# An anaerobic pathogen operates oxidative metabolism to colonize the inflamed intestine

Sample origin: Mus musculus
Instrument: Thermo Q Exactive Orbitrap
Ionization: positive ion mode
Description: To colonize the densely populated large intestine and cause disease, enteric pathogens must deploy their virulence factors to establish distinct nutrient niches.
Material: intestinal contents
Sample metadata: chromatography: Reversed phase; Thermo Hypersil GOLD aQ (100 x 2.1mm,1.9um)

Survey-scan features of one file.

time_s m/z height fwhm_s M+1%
443 74.0964 8.6e5 11 -
443 227.1278 2.0e6 3 15
444 382.1495 2.3e6 3 20
445 247.6458 1.0e6 5 -
445 316.1213 1.5e6 3 13
446 241.1071 1.9e6 3 14
446 258.1337 1.2e6 3 15
446 263.0890 9.1e5 3 14
447 495.2878 2.0e6 10 12
447 83.0609 9.8e5 10 -
447 247.6459 1.4e6 5 -
448 349.1506 2.0e6 3 17
448 247.1442 4.1e6 10 7
448 232.1544 9.2e5 3 11
449 118.0862 1.8e6 2 -
449 244.1544 1.2e6 4 15
450 565.1554 9.4e5 4 27
450 249.1098 2.1e6 4 14
450 118.0862 1.9e6 4 -
450 272.1856 1.5e6 4 16
450 330.2387 9.4e5 3 24
452 417.2351 4.9e6 2 41
452 315.1663 1.1e6 3 14
454 74.0964 8.3e5 8 -
455 83.0609 8.0e5 4 -
455 183.0918 1.0e6 3 -
455 391.2080 8.6e5 3 43
456 439.1840 6.3e6 4 24
456 462.2598 6.0e6 4 26
456 586.3560 8.3e5 3 22
456 85.0846 1.0e6 12 -
456 83.0609 9.4e5 11 9
456 415.1864 9.3e5 3 20
456 410.2273 2.0e6 3 36
456 118.0862 1.9e6 5 -
457 258.2065 3.4e6 3 14
457 332.2180 8.1e5 3 16
458 597.9992 9.7e5 3 90
458 477.2492 1.1e6 3 65
458 448.7513 1.0e6 2 41
